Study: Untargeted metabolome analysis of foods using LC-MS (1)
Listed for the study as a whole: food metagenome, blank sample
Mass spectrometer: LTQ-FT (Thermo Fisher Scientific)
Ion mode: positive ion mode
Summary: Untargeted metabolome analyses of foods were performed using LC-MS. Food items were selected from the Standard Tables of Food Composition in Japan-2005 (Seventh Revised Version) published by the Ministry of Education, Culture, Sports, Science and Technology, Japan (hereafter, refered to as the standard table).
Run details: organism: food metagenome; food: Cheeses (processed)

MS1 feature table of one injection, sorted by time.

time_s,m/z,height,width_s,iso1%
1870,386.718,6.3e5,12,-
1870,228.139,4.4e5,16,-
1870,376.171,4.1e5,28,14
1870,636.357,2.6e5,24,101
1870,967.410,1.1e5,65,-
1870,747.084,9.6e4,45,-
1870,518.834,6.1e4,61,-
1870,324.204,4.2e4,32,-
1874,229.154,1.1e6,28,14
1874,250.681,3.7e5,12,-
1874,669.282,3.1e5,61,32
1874,602.314,2.8e5,12,-
1874,556.273,2.1e5,16,43
1874,477.770,2.0e5,36,-
1874,964.814,1.2e5,28,-
1874,1124.105,8.5e4,61,-
1874,528.777,7.1e4,36,-
1874,518.459,6.0e4,28,-
1874,615.796,4.3e4,28,-
1877,534.957,1.2e6,16,82
1877,479.911,1.2e6,16,82
1877,719.363,9.7e5,16,83
1877,401.469,7.6e5,16,-
1877,421.974,5.9e5,16,-
1877,421.723,5.8e5,16,37
1877,561.962,5.5e5,16,-
1877,457.301,2.7e5,28,-
1877,562.630,2.7e5,16,-
1877,610.568,6.7e4,36,-
1881,355.197,6.8e5,12,53
1881,405.710,1.7e5,20,47
1881,770.331,1.3e5,36,-
1881,639.408,1.3e5,28,-
1881,654.838,8.3e4,32,89
1881,438.227,7.7e4,20,-
1885,636.823,3.9e5,12,-
1885,424.551,2.3e5,12,-
1885,927.410,1.8e5,12,-
1885,380.712,1.6e5,45,-
1885,253.118,1.4e5,17,-
1885,612.770,1.2e5,12,-
1885,618.332,1.2e5,20,-
1885,437.232,9.8e4,36,-
1885,650.708,8.4e4,24,-
1885,916.473,7.8e4,24,-
1885,470.024,6.8e4,44,-
1885,674.477,5.4e4,28,-
1889,805.443,1.2e6,17,91
1889,753.388,9.8e5,17,40
1889,779.365,6.2e5,20,33
1889,382.197,5.8e5,17,-
1889,514.758,5.7e4,28,-
1889,846.065,5.5e4,32,-
1889,444.229,3.1e4,33,-
1894,497.734,1.7e5,29,57
1894,647.326,8.0e4,13,-
1898,459.244,5.8e5,21,25
1898,530.235,6.9e4,16,-
1898,681.285,5.7e4,21,-
1902,878.437,3.4e5,16,38
1902,543.219,1.3e5,16,46
1902,482.098,4.7e4,25,-
1906,672.818,1.0e6,16,61
1906,448.881,4.1e5,16,53
1906,424.208,3.4e5,25,21
1906,757.372,1.5e5,33,-
1906,415.713,1.3e5,25,-
1906,304.186,8.0e4,16,-
1906,830.419,7.9e4,16,-
1910,546.275,1.3e6,29,26
1910,902.458,9.1e5,16,46
1910,392.867,3.2e5,25,62
1910,791.377,2.9e5,12,-
1910,447.706,2.9e5,25,47
1910,447.244,2.5e5,16,-
1910,820.311,1.6e5,29,44
1910,295.492,1.5e5,25,37
1910,585.326,1.2e5,16,-
1910,894.398,6.9e4,16,-
1910,673.215,5.1e4,29,-
1914,509.255,6.3e5,13,52
1914,352.187,3.0e5,17,-
1914,557.365,2.2e5,17,-
1914,442.734,1.4e5,33,52
1914,574.553,1.3e5,20,-
1914,337.707,8.3e4,25,-
1914,574.805,7.9e4,25,-
1918,376.171,9.5e5,21,17
1918,493.269,8.7e5,17,-
1918,471.245,4.2e5,29,52
1918,941.478,1.7e5,29,52
1918,411.628,1.7e5,37,-
1918,618.660,1.4e5,29,-
1918,677.384,1.2e5,17,-
1923,436.898,9.1e5,17,74
1923,545.767,5.3e5,29,20
1923,655.344,4.5e5,13,-
1923,337.680,4.2e5,17,-
1923,588.289,4.0e5,17,-
1923,538.949,2.4e5,25,-
1923,486.255,1.9e5,21,-
1923,938.388,1.4e5,21,-
1923,821.510,1.4e5,17,-
1927,568.786,1.3e6,17,57
1927,268.657,1.2e6,17,-
1927,379.527,1.1e6,17,-
1927,411.260,9.9e5,37,22
1927,603.314,4.7e5,37,31
1927,631.846,3.7e5,25,34
1927,496.287,3.3e5,25,-
1927,421.900,1.9e5,17,-
1927,414.224,1.7e5,21,49
1927,530.329,1.7e5,25,-
1927,626.316,1.3e5,17,-
1927,647.328,1.1e5,17,-
1927,459.731,8.4e4,17,-
1931,602.313,6.5e5,25,-
1931,544.773,6.1e5,20,44
1931,372.909,2.1e5,21,-
1931,449.205,1.2e5,24,-
1935,960.486,8.7e5,20,-
1935,392.867,8.2e5,16,63
1935,411.026,8.1e5,20,-
1935,411.227,7.9e5,33,-
1935,588.796,5.6e5,16,44
1935,770.331,5.1e5,16,-
1935,411.427,5.1e5,37,-
1935,814.099,4.5e5,16,130
1935,461.249,1.7e5,20,-
1935,411.828,9.7e4,12,-
1939,776.417,7.1e5,16,76
1939,514.283,6.9e5,41,-
1939,663.858,2.7e5,16,-
1939,517.716,1.7e5,53,-
1943,290.658,7.0e5,16,-
1943,458.740,4.1e5,12,-
1943,1162.648,3.3e5,16,81
1943,662.851,2.6e5,16,-
1943,503.767,1.5e5,24,-
1943,839.156,1.2e5,37,-
1943,1124.110,1.1e5,37,-
1943,518.833,1.1e5,94,-
1947,424.207,1.0e6,20,25
1947,580.309,7.3e5,28,-
1947,266.481,5.9e5,33,49
1947,785.361,4.7e5,20,-
1947,460.744,2.1e5,16,-
1951,505.213,6.9e5,21,-
1951,336.197,5.0e5,13,-
1951,497.733,3.5e5,16,46
1951,680.037,2.6e5,45,119
1951,253.141,2.5e5,33,-
1951,543.218,1.5e5,25,-
1955,631.846,1.2e6,17,58
1955,470.465,1.2e6,17,-
1955,588.333,1.0e6,17,-
1955,470.265,8.6e5,17,-
1955,470.667,7.1e5,17,-
1955,421.566,5.7e5,21,-
1955,510.281,2.3e5,37,51
1955,510.530,2.3e5,25,-
1955,562.255,2.0e5,17,-
1959,442.569,1.1e5,17,-
1964,295.492,9.4e5,12,-
1964,720.996,4.9e5,17,-
1964,533.254,3.1e5,21,-
1968,1163.651,8.5e5,12,-
1968,496.288,7.9e5,25,27
1968,572.784,1.2e5,17,-
1972,544.774,1.3e6,16,48
1972,545.766,1.0e6,16,-
1972,867.980,9.0e5,12,-
1972,618.316,6.0e5,16,51
1972,459.233,5.1e5,21,73
1972,483.224,4.7e5,20,-
1972,917.457,4.6e5,16,55
1972,412.547,3.3e5,16,46
1972,549.238,2.9e5,20,-
1972,1088.548,2.3e5,12,-
1972,1122.360,1.4e5,29,-
1976,617.313,4.3e5,20,-
1976,575.282,1.3e5,128,-
1980,503.264,6.0e5,12,-
1984,991.900,5.7e5,21,92
1984,547.746,2.2e5,17,-
1988,505.213,1.0e6,20,22
1992,681.334,4.4e5,12,-
1992,460.745,3.4e5,20,-
1992,614.739,3.0e5,24,-
1992,393.222,2.2e5,37,-
1992,613.689,1.4e5,41,-
1992,673.220,1.3e5,37,-
1996,928.933,9.6e5,16,108
1996,205.097,7.0e5,29,-
1996,619.626,5.5e5,20,80
1996,516.971,2.2e5,24,-
1996,562.070,2.0e5,54,-
1996,677.015,2.0e5,49,-
1996,747.085,2.0e5,41,-
1996,748.635,1.9e5,33,-
